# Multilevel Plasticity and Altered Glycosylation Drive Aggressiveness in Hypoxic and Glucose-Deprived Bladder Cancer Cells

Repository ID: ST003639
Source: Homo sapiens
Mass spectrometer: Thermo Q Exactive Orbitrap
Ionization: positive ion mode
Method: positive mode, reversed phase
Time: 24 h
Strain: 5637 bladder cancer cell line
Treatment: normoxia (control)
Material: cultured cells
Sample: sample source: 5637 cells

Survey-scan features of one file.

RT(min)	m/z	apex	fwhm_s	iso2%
7.31	526.2927	1.4e5	6	-
7.31	136.0046	1.2e5	23	-
7.31	254.2114	1.2e5	13	-
7.31	407.7560	1.1e5	103	-
7.31	114.0875	7.0e4	8	-
7.31	149.0173	6.7e4	45	-
7.31	112.0066	6.1e4	34	-
7.31	272.9342	5.8e4	13	-
7.34	161.1325	2.6e5	30	-
7.34	178.1590	1.2e5	10	-
7.34	275.1406	9.8e4	10	-
7.34	180.0444	9.6e4	152	-
7.34	476.3732	9.5e4	5	-
7.34	159.1168	8.0e4	58	-
7.34	270.6234	7.9e4	5	-
7.34	168.1383	6.0e4	96	-
7.36	502.2925	2.1e5	8	-
7.36	354.2848	1.8e5	8	-
7.36	102.5330	1.5e5	166	-
7.36	179.1179	9.1e4	267	-
7.36	216.1747	6.8e4	49	-
7.38	309.1256	3.5e5	8	-
7.38	293.1534	3.3e5	8	-
7.38	295.1518	1.2e5	6	-
7.38	520.3395	1.1e5	9	-
7.38	568.3393	9.3e4	5	-
7.38	195.1744	6.6e4	103	-
7.38	383.7888	6.5e4	16	-
7.38	103.0951	5.1e4	8	-
7.40	273.1693	2.2e5	8	-
7.40	391.7781	1.4e5	105	-
7.40	308.1289	1.4e5	8	-
7.40	223.0637	1.4e5	6	-
7.40	544.3396	1.2e5	5	-
7.40	252.1270	1.2e5	6	-
7.40	290.1960	1.0e5	5	-
7.40	277.1757	9.7e4	6	-
7.40	250.1293	8.2e4	9	-
7.40	297.0822	7.6e4	5	-
7.40	91.0251	6.9e4	16	-
7.40	514.4828	5.6e4	12	-
7.42	399.2644	8.6e4	82	-
7.42	143.0107	7.3e4	144	-
7.44	83.0862	6.2e4	26	-
7.46	253.1797	2.9e5	8	-
7.46	466.3290	9.4e4	8	-
7.46	197.1173	8.6e4	8	-
7.46	385.3785	8.5e4	6	-
7.46	233.2110	8.4e4	5	-
7.46	533.4543	7.0e4	17	-
7.46	401.8737	6.3e4	14	-
7.46	372.2723	5.7e4	13	-
7.49	294.2638	1.8e5	8	-
7.49	223.1691	6.1e4	34	-
7.49	90.5076	5.9e4	13	-
7.49	129.1275	5.7e4	30	-
7.49	329.9327	5.6e4	13	-
7.51	277.2372	2.5e5	8	-
7.51	324.2167	6.6e4	6	-
7.51	186.2217	6.0e4	25	-
7.51	193.1426	5.0e4	9	-
7.51	134.0604	4.8e4	9	-
7.53	374.3626	1.8e5	8	-
7.53	103.0394	1.8e5	20	-
7.53	452.3732	1.3e5	10	-
7.53	183.9855	5.1e4	8	-
7.55	368.3522	1.3e5	8	-
7.55	99.5128	1.0e5	183	-
7.55	508.3394	7.7e4	5	-
7.55	221.1900	6.6e4	37	-
7.55	272.9342	6.1e4	65	-
7.57	112.0183	2.0e5	166	-
7.57	135.9791	1.9e5	30	-
7.57	219.1954	9.3e4	5	-
7.57	408.2574	6.3e4	14	-
7.59	288.1600	1.4e5	5	-
7.59	267.6467	1.4e5	7	-
7.59	158.9861	9.9e4	190	-
7.59	211.1692	6.2e4	63	-
7.59	257.9769	5.2e4	9	-
7.59	81.0535	4.8e4	9	-
7.62	99.0141	1.1e5	7	-
7.62	271.1149	6.7e4	16	-
7.62	183.1380	5.2e4	34	-
7.62	149.0296	4.9e4	17	-
7.62	199.1305	4.6e4	18	-
7.64	399.7696	3.0e5	103	-
7.64	385.7538	1.8e5	111	-
7.64	325.2371	9.3e4	5	-
7.64	447.3466	6.2e4	18	-
7.66	408.3235	8.1e4	5	-
7.66	83.0152	6.3e4	24	-
7.66	116.0531	5.3e4	13	-
7.66	186.1854	5.2e4	22	-
7.68	198.9784	1.3e5	373	-
7.68	263.2005	1.1e5	5	-
7.68	412.7773	1.1e5	136	-
7.70	136.0048	1.1e5	24	-
7.70	79.0188	6.4e4	17	-
7.70	282.9044	6.2e4	17	-
7.70	125.9815	5.5e4	25	-
7.70	114.0957	5.3e4	13	-
7.70	177.1023	5.0e4	12	-
7.70	269.2104	4.9e4	13	-
7.70	165.0675	4.8e4	7	-
7.70	400.7733	4.5e4	11	-
7.70	171.1020	4.2e4	18	-
7.70	232.9674	4.1e4	5	-
7.73	139.9879	3.5e5	246	-
7.73	225.0293	1.1e5	189	-
7.73	99.0140	8.8e4	11	-
7.73	313.9607	8.0e4	100	-
7.73	154.1226	6.0e4	200	-
7.73	255.1953	5.5e4	8	-
7.73	191.0228	5.0e4	8	-
7.73	251.2003	4.9e4	16	-
7.73	103.0951	4.8e4	12	-
7.75	386.2554	9.1e4	120	-
7.77	454.2926	2.1e5	8	-
7.77	154.9966	1.1e5	57	-
7.77	149.1173	8.1e4	128	-
7.77	267.1368	7.2e4	5	-
7.77	143.0491	5.6e4	16	-
7.79	110.5222	2.3e5	17	-
7.79	99.0143	8.6e4	21	-
7.79	172.1332	5.9e4	13	-
7.79	102.0378	5.2e4	17	-
7.79	190.1224	5.1e4	12	-
7.81	103.0394	1.7e5	57	-
7.81	510.5036	4.9e4	13	-
7.83	288.1601	3.5e5	8	-
7.83	296.1462	1.9e5	7	-
7.83	295.6481	1.5e5	7	-
7.83	580.2917	1.2e5	8	-
7.83	309.6230	8.2e4	5	-
7.83	385.9020	6.9e4	57	-
7.83	136.0316	6.7e4	5	-
7.83	498.4597	5.2e4	29	-
7.83	83.0862	4.7e4	29	-
7.86	428.3733	3.0e5	7	-
7.86	291.2528	2.0e5	13	-
7.86	247.2266	6.6e4	11	-
7.88	352.3060	5.3e4	7	-
7.88	538.1628	5.3e4	13	-
7.88	177.1023	5.0e4	7	-
7.88	178.1590	4.9e4	13	-
7.88	84.1019	4.2e4	12	-
7.90	136.0384	1.1e5	47	-
7.90	98.9847	1.0e5	9	-
7.90	324.2167	7.4e4	48	-
7.90	136.0287	7.0e4	62	-
7.90	103.9559	5.2e4	34	-
7.92	214.2164	9.0e4	15	-
7.92	103.0324	6.6e4	40	-
7.92	257.9770	5.2e4	30	-
7.92	127.9824	4.6e4	16	-
7.94	400.2715	1.4e5	101	-
7.94	309.2058	1.1e5	8	-
7.94	193.1428	4.6e4	26	-
7.97	296.9711	2.5e5	121	-
7.97	288.1424	1.2e5	5	-
7.97	398.7616	9.7e4	105	-
7.97	116.0531	6.6e4	49	-
7.97	189.1102	6.2e4	60	-
7.97	177.0911	4.8e4	40	-
7.99	454.3885	6.8e4	8	-
7.99	282.9044	4.4e4	8	-
7.99	81.0535	4.0e4	11	-
8.03	280.9930	1.9e5	185	-
8.03	80.0253	5.8e4	20	-
8.05	120.5278	2.0e5	200	-
8.05	123.0490	6.3e4	40	-
8.05	155.1178	5.7e4	7	-
8.05	199.1302	5.5e4	48	-
8.05	228.2322	5.1e4	5	-
8.05	129.0526	4.8e4	16	-
8.05	111.5222	4.8e4	15	-
8.05	186.1854	4.5e4	15	-
8.05	188.9577	4.3e4	9	-
8.08	287.1980	2.9e5	7	-
8.08	434.3391	2.1e5	16	-
8.08	247.2055	1.0e5	11	-
8.08	225.1095	9.0e4	120	-
8.08	205.1588	5.7e4	11	-
8.08	299.2215	5.0e4	5	-
8.08	548.5188	4.6e4	9	-
8.10	259.6312	1.4e5	7	-
8.10	307.1690	6.8e4	5	-
8.10	159.1168	5.3e4	15	-
8.10	186.2217	5.1e4	29	-
8.10	312.3622	5.0e4	9	-
8.10	114.0956	4.8e4	8	-
8.10	169.0089	4.7e4	12	-
8.10	129.1274	4.3e4	8	-
8.10	193.9737	3.9e4	12	-
8.12	249.1849	2.3e5	9	-
8.12	127.0754	1.1e5	16	-
8.12	271.2266	9.4e4	11	-
8.12	253.2160	5.8e4	5	-
8.12	159.1573	5.1e4	39	-
